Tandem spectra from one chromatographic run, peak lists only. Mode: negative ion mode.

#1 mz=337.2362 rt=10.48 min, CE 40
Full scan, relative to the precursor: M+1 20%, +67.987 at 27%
59.0125:186 76.8908:50 96.9588:107 207.0973:46 255.2327:999 301.7979:100 320.1635:50 337.2381:160

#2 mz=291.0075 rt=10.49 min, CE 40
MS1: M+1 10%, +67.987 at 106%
59.0125:999 61.9872:221 79.9561:133 126.9998:747 141.0161:222 153.8730:86 179.2180:77 286.3134:78

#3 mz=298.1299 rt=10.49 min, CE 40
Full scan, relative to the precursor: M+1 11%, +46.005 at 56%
60.9737:406 61.9870:68 85.1136:58 128.1353:57 137.9419:53 166.0325:179 183.0111:81 184.0147:61 184.0426:999 212.2093:49

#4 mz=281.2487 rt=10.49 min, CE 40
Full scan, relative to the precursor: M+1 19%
116.9713:8 281.2485:999

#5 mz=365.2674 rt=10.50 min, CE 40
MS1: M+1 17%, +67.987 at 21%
54.0334:62 59.0127:245 181.0444:64 283.2642:999 297.1528:124 301.7947:396 365.2672:214

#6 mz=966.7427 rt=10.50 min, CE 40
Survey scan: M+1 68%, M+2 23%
98.1086:919 227.2628:882 257.1611:946 687.3141:999

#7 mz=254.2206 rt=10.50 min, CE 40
51.8339:76 80.7857:62 186.1122:133 254.2205:999

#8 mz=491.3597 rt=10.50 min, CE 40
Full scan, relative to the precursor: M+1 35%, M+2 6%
85.9446:246 133.0625:254 301.7673:438 301.8087:999 373.3633:244

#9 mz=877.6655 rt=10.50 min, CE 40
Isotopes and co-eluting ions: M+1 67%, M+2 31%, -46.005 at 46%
63.0263:397 104.8566:386 124.0493:455 128.9477:467 157.9879:459 301.8084:453 311.1811:526 429.4251:449 607.5444:469 699.5637:999 741.6141:479 831.6514:911

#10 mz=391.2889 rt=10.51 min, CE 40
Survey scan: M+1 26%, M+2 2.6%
59.0125:999 301.7819:40

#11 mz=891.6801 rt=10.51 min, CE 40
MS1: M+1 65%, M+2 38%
115.9989:166 207.1241:213 301.8043:411 441.1935:195 699.5638:999 741.6029:744 831.6517:641 877.0010:213

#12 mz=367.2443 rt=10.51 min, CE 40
61.9874:726 70.0889:665 96.9589:999 223.0206:721 301.8094:794

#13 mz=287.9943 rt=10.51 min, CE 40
59.0125:999 61.9874:49 192.1435:52 226.8517:55

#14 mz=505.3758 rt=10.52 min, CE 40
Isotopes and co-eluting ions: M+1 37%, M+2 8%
59.0125:999 301.7939:44 331.2676:34 445.3530:74

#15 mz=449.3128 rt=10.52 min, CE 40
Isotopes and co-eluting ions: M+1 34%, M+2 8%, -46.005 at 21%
79.8832:496 134.1265:531 194.8272:526 301.8034:999 307.6766:515

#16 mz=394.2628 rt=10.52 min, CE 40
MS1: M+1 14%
59.0125:330 61.9871:999 120.9256:182 166.1106:183 301.7692:340 301.8096:464 309.1717:311 312.1716:285

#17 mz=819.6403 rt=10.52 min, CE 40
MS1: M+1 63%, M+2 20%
102.0838:124 118.0130:138 291.6916:127 291.7668:135 301.7913:233 540.4724:164 627.5239:999 729.2061:147 759.6216:374

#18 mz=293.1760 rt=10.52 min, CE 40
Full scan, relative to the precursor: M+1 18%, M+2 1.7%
71.0128:51 79.9562:43 96.9589:209 136.0880:230 177.0915:55 192.1148:233 193.1590:419 205.1238:70 220.1463:478 221.1543:999 236.0781:32 236.1050:699 249.1851:166 293.1773:504

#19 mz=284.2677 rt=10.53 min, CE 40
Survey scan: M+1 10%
57.0705:25 61.9870:47 186.1109:29 223.7484:28 284.2676:999

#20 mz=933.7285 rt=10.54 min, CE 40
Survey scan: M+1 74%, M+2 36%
96.8894:118 107.8682:102 158.8553:116 176.8668:115 301.7841:162 380.3255:114 741.6052:999 756.1125:126 873.7009:259

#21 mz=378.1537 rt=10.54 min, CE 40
61.9871:999 71.9301:96 96.9589:103 167.9579:96 220.1459:327 221.1543:591 236.1047:321 276.0764:101 293.1750:181 301.7834:613 378.1537:679

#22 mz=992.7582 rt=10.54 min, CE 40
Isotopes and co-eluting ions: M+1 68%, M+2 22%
168.1115:469 299.0627:467 301.7971:999 321.9899:533 890.3057:573

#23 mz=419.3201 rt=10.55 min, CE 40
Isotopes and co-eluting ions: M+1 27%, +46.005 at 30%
59.0125:999 80.0499:218 85.0099:195 255.2351:256 301.8002:466

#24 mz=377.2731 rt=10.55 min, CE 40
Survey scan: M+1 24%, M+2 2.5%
112.9312:425 154.1815:454 219.0943:394 301.7800:999

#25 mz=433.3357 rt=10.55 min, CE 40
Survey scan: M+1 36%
59.0125:999 61.9873:76 73.0879:75 151.9898:75 217.8241:97 222.9250:75 301.8030:102

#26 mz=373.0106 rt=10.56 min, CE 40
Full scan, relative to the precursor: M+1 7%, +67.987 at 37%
59.0127:919 127.0002:999 141.0161:684 230.2010:200 289.0573:197 301.7827:283 331.2691:367

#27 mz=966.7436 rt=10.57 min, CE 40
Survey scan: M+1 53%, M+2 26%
93.9433:381 108.0946:427 239.8312:439 301.7845:999 622.0200:419 654.6551:483 692.4982:489

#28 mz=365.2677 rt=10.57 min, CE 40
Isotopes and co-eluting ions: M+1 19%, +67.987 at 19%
59.0128:203 61.9872:63 283.2640:999 297.1546:151 301.7922:146 339.7542:66 344.8498:81 365.2673:283

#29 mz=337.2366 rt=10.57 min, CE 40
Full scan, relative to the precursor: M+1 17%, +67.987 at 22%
59.0128:219 96.9593:191 255.2329:999 278.0633:76 301.7946:139 314.8151:76 337.2408:154

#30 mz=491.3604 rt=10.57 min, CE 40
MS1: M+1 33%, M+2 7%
59.0127:303 60.0079:304 85.0939:318 301.7646:355 301.8003:999 416.6534:327 446.4985:323 462.1965:302 471.1316:289

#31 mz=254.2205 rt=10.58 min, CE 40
65.0960:66 186.1122:91 205.8708:77 254.2208:999

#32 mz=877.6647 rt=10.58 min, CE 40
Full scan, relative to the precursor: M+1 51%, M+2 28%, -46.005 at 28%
73.9982:519 88.1249:389 141.0408:434 146.8889:466 147.0325:422 259.9673:445 301.7888:687 554.8644:475 699.5564:999 742.8080:508 831.6690:793

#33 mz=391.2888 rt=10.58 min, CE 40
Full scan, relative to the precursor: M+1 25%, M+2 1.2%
59.0125:999

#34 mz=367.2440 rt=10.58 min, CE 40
61.9871:307 69.0039:218 96.9691:228 135.0868:209 202.9881:212 243.8917:230 253.1646:254 301.7635:434 301.8052:999

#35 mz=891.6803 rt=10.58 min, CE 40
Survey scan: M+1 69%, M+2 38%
140.0429:166 298.3473:151 301.7910:352 347.8835:150 347.9806:136 420.3207:160 464.8753:154 699.5585:999 741.6086:565 831.6552:509

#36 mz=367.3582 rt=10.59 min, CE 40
61.9872:179 89.8962:108 184.0657:101 202.9882:118 243.9135:111 301.7959:205 367.3578:999

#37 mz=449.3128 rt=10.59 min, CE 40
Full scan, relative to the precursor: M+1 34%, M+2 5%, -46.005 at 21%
132.9028:439 301.7736:515 301.8074:999 425.7834:428

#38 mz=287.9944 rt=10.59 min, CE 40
59.0125:999 61.9873:114 81.9479:47 111.0602:42 158.9390:58 160.9881:49 203.9729:92 227.9734:107 229.9877:51 287.9957:46

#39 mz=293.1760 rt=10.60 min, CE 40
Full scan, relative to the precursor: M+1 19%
71.0128:72 79.9561:55 96.9589:233 136.0883:229 177.0917:60 192.1151:233 193.1589:497 205.1234:66 220.1461:531 221.1293:41 221.1542:999 236.1052:701 249.1851:145 293.1772:579

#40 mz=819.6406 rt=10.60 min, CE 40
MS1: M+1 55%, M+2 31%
74.9102:150 105.1131:148 266.0860:147 301.7892:333 377.1561:164 380.2313:139 474.9640:151 627.5198:999 759.6164:190

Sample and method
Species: Homo sapiens; Rickettsia parkeri
MS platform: Thermo Q Exactive HF hybrid Orbitrap
Time: 4 days
Treatment: Rickettsia parkeri infection
Strain: A549
Material: A549 cells
Study: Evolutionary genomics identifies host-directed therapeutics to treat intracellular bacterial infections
